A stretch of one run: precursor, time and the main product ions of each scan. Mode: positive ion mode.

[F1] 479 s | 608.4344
[140.077, 1000]  [260.168, 687]  [283.260, 719]  [316.939, 875]  [335.054, 687]  [566.447, 750]  [605.493, 531]

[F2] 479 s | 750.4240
[161.111, 150]  [162.133, 54]  [258.157, 81]  [441.283, 69]  [591.370, 99]  [615.500, 81]  [654.318, 105]  [655.313, 63]  [693.343, 84]  [694.352, 66]  [695.349, 81]  [708.964, 60]  [709.390, 1000]  [710.385, 381]  [711.384, 517]  [712.384, 192]

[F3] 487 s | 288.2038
[146.054, 159]  [159.074, 194]  [160.080, 135]  [162.053, 381]  [170.063, 95]  [171.070, 75]  [175.060, 468]  [185.087, 95]  [186.056, 857]  [187.079, 107]  [188.063, 302]  [189.089, 115]  [191.145, 87]  [196.077, 107]  [200.096, 119]  [201.081, 91]  [202.094, 147]  [203.101, 107]  [286.181, 1000]

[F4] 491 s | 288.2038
[146.074, 189]  [159.075, 133]  [162.047, 224]  [172.082, 189]  [175.060, 860]  [186.058, 1000]  [187.053, 266]  [188.073, 322]  [189.081, 385]  [190.083, 196]  [200.071, 294]  [286.182, 846]

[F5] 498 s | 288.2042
[146.057, 368]  [147.074, 213]  [161.051, 123]  [172.074, 148]  [174.057, 148]  [175.065, 851]  [186.056, 1000]  [187.062, 213]  [188.078, 110]  [192.074, 148]  [200.082, 193]  [202.091, 393]  [271.182, 348]  [272.149, 161]  [286.181, 858]  [286.272, 129]

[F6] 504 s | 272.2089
[154.066, 121]  [158.064, 223]  [159.069, 777]  [160.072, 656]  [172.074, 452]  [173.087, 178]  [175.068, 459]  [184.075, 1000]  [185.095, 191]  [186.095, 191]  [187.114, 140]  [188.067, 121]  [270.189, 745]

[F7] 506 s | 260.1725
[130.063, 107]  [146.060, 126]  [147.068, 494]  [171.080, 172]  [175.064, 1000]  [176.074, 111]  [186.052, 107]  [188.072, 199]  [189.078, 161]  [201.074, 103]  [202.105, 92]  [203.085, 77]  [242.159, 126]  [246.133, 111]  [258.167, 77]

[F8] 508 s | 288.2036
[133.046, 93]  [146.063, 87]  [147.072, 180]  [158.064, 57]  [159.072, 123]  [160.082, 87]  [167.135, 75]  [174.053, 66]  [175.065, 189]  [184.093, 93]  [186.059, 581]  [187.065, 186]  [188.075, 111]  [198.093, 66]  [200.075, 150]  [202.096, 72]  [271.183, 96]  [286.185, 548]  [288.201, 1000]

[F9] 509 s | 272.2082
[159.070, 195]  [168.088, 68]  [172.081, 283]  [174.059, 123]  [176.069, 75]  [183.070, 92]  [184.080, 334]  [185.080, 273]  [186.081, 147]  [198.093, 65]  [270.196, 485]  [272.206, 1000]

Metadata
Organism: Pseudomonas aeruginosa
Acquired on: microTOF LC
Preparation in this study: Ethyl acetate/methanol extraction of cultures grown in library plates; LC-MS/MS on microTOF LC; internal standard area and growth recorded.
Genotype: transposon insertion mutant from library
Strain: PA14
Extract: ethyl acetate/methanol
Title: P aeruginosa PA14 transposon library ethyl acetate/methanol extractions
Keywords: proteomics
